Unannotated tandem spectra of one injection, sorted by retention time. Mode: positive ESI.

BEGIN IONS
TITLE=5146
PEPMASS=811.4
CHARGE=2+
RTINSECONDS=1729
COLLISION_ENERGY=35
308.3 32
665.9 28
666.6 135
679.8 128
680.5 547
681.4 20
714.8 30
722.7 96
723.5 52
728.2 36
736.7 999
737.5 318
788.2 157
788.9 120
793.6 122
802.6 31
994.6 46
995.6 33
1065.5 43
1066.5 58
1067.5 29
1164.6 87
1165.6 205
1166.7 52
1221.7 64
1222.6 85
1223.6 47
END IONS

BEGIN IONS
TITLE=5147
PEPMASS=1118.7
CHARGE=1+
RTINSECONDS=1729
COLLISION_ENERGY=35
499.4 999
667.0 425
815.6 708
1005.3 257
1101.3 598
END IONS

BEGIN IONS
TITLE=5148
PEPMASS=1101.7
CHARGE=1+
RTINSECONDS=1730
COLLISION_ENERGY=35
339.3 52
391.3 42
485.3 166
486.3 76
504.3 36
514.3 26
536.3 20
598.3 27
607.4 94
632.3 34
637.4 23
647.2 318
665.3 999
712.5 21
730.5 25
745.4 51
834.4 29
859.4 27
891.3 56
892.4 71
970.5 55
988.4 40
1043.4 214
1073.4 28
1083.6 280
END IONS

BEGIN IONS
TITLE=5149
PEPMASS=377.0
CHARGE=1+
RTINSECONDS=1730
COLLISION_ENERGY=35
308.0 320
309.0 999
END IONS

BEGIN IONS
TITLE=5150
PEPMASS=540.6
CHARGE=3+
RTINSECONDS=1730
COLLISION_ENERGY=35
327.2 129
337.0 97
411.4 98
426.1 157
439.9 140
446.9 157
448.4 376
483.1 193
491.8 37
495.8 351
505.4 235
507.1 133
512.6 260
522.4 319
523.4 999
525.1 562
555.4 72
680.0 239
736.6 190
END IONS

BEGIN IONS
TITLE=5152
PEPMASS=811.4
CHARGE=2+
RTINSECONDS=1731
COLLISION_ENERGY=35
308.2 22
666.3 101
667.1 39
680.2 516
681.0 138
722.4 40
723.1 150
724.0 24
728.1 80
736.7 999
737.5 277
788.4 244
793.1 29
794.0 120
801.8 47
994.5 28
995.6 35
1065.6 42
1066.5 65
1067.4 26
1164.6 131
1165.5 162
1166.5 50
1221.4 40
1222.5 56
1223.5 32
1359.7 21
END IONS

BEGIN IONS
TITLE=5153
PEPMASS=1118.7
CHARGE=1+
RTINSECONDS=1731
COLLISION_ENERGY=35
776.3 269
795.5 565
892.9 118
1060.7 333
1100.5 999
END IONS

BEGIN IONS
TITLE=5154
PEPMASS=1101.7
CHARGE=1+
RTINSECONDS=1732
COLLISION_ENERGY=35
339.3 62
391.3 27
485.3 181
486.2 103
504.3 60
514.3 27
536.2 30
598.4 46
607.3 83
619.5 21
632.3 52
647.3 337
664.8 86
665.4 999
745.4 29
859.4 24
891.4 62
892.3 76
970.3 69
988.4 49
1043.0 45
1043.6 150
1073.4 22
1083.6 387
END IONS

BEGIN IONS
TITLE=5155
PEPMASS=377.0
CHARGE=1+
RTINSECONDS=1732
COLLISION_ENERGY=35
308.1 365
309.0 999
END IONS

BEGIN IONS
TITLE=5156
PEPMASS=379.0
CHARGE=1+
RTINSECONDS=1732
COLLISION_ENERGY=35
310.0 296
311.0 999
END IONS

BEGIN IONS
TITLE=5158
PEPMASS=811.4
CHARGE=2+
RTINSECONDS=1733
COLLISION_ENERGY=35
308.3 27
456.1 22
555.4 21
666.0 169
666.9 23
671.6 22
679.8 325
680.4 370
681.1 113
722.7 170
723.6 24
727.8 64
736.4 633
737.0 999
737.9 45
780.6 21
788.2 235
789.0 51
793.2 103
794.0 55
801.6 84
994.4 48
995.4 31
1065.5 66
1066.5 65
1164.5 193
1165.6 166
1166.6 51
1221.7 64
1222.7 48
1223.6 21
1358.7 22
END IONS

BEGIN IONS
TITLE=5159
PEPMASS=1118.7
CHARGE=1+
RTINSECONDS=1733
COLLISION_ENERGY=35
529.3 353
663.7 206
675.2 502
795.8 146
1100.4 999
END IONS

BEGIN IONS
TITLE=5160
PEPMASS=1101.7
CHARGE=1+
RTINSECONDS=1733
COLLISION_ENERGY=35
339.2 40
357.1 27
372.2 32
391.1 43
485.3 182
486.3 62
504.5 45
514.3 31
607.3 96
619.5 22
632.5 37
637.1 23
647.3 271
665.3 999
745.3 39
873.6 22
891.4 59
892.5 67
970.4 71
988.5 54
1043.4 185
1073.5 27
1083.6 290
END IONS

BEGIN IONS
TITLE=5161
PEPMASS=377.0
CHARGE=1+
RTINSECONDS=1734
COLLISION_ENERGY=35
308.0 309
309.1 999
END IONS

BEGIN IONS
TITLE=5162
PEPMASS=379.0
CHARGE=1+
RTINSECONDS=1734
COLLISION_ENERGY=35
310.0 292
311.0 999
END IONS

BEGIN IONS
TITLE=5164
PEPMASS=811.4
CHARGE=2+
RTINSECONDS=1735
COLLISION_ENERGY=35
308.2 21
456.2 24
538.4 20
666.2 138
666.9 25
680.1 467
680.9 72
722.6 91
727.8 40
736.7 999
737.5 150
788.1 152
788.9 34
793.2 77
794.1 43
801.5 21
802.2 32
994.4 35
1065.5 49
1066.6 34
1164.6 144
1165.6 108
1166.7 36
1221.5 56
1222.6 52
1223.5 31
END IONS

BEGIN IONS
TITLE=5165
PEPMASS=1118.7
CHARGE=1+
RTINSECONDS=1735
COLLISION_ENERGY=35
500.6 983
633.2 593
776.4 348
876.1 183
888.3 999
990.2 353
1032.3 365
1074.0 751
1108.9 348
END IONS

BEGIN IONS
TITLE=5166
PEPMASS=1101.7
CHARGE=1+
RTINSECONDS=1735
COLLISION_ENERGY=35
339.1 62
372.3 20
391.3 27
485.3 181
486.3 80
504.3 29
514.3 39
536.3 26
598.3 24
607.3 95
632.2 38
637.3 22
647.3 338
665.2 999
745.3 35
834.3 26
891.4 82
892.3 48
970.5 49
988.6 37
1043.5 171
1073.5 36
1083.6 296
END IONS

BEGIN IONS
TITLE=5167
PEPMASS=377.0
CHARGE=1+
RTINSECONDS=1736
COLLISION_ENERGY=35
308.2 471
309.0 999
END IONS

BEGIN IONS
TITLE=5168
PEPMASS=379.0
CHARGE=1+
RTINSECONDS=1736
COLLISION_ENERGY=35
310.1 405
311.0 999
END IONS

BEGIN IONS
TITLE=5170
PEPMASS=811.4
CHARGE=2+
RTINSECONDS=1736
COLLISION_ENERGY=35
308.2 27
456.2 21
666.1 110
667.0 26
679.8 253
680.6 332
722.7 104
723.6 25
727.8 45
736.6 999
737.5 187
788.1 194
789.0 24
793.1 54
794.0 52
801.8 41
994.4 33
995.5 23
1065.5 77
1066.5 41
1164.5 140
1165.6 93
1166.5 32
1221.6 58
1222.6 48
1223.6 20
END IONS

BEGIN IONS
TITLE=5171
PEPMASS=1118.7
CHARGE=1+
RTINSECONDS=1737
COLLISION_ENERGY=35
389.2 110
653.5 338
768.7 393
925.0 163
1008.5 152
1091.6 361
1100.8 999
END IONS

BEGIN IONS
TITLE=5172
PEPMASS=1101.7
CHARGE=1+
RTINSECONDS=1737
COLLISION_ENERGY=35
339.2 55
372.2 21
391.3 28
485.4 199
486.3 72
504.2 47
514.3 24
536.4 28
598.4 27
607.4 100
647.3 299
665.2 999
745.2 25
859.5 22
891.5 119
892.4 47
970.5 47
988.5 49
1043.4 164
1073.5 36
1083.5 317
END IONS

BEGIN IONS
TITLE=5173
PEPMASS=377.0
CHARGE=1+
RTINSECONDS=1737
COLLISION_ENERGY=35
308.1 406
309.0 999
END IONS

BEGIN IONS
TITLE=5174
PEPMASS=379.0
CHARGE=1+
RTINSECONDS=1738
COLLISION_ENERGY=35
309.9 332
311.0 999
END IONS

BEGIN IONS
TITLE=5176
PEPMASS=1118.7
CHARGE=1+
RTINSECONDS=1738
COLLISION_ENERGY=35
624.1 224
666.4 428
795.6 181
1060.5 253
1100.7 999
1103.2 355
END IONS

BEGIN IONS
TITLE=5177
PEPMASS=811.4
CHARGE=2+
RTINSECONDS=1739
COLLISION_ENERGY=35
308.2 24
666.0 132
666.9 38
672.0 24
680.1 560
680.9 80
722.7 113
723.6 35
727.8 31
728.6 30
736.7 999
737.4 258
788.2 169
789.1 46
793.3 50
794.0 62
801.7 34
994.3 33
995.5 34
1065.5 49
1066.6 66
1164.6 120
1165.6 140
1166.6 52
1221.6 44
1222.6 65
1223.6 21
END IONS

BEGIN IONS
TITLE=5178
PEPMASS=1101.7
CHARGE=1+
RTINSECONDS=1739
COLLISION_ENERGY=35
339.2 63
372.0 28
391.3 41
485.3 163
486.3 83
504.2 45
514.2 25
536.3 20
598.4 28
607.3 81
619.4 25
647.4 233
665.2 999
745.3 39
834.4 31
891.4 65
892.4 58
970.4 72
988.3 41
1043.5 185
1073.6 52
1083.6 285
END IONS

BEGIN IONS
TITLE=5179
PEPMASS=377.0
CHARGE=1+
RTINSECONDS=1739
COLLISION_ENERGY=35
308.0 304
309.1 999
END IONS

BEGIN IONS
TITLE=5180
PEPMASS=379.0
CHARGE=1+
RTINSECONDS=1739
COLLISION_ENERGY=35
310.0 302
311.0 999
END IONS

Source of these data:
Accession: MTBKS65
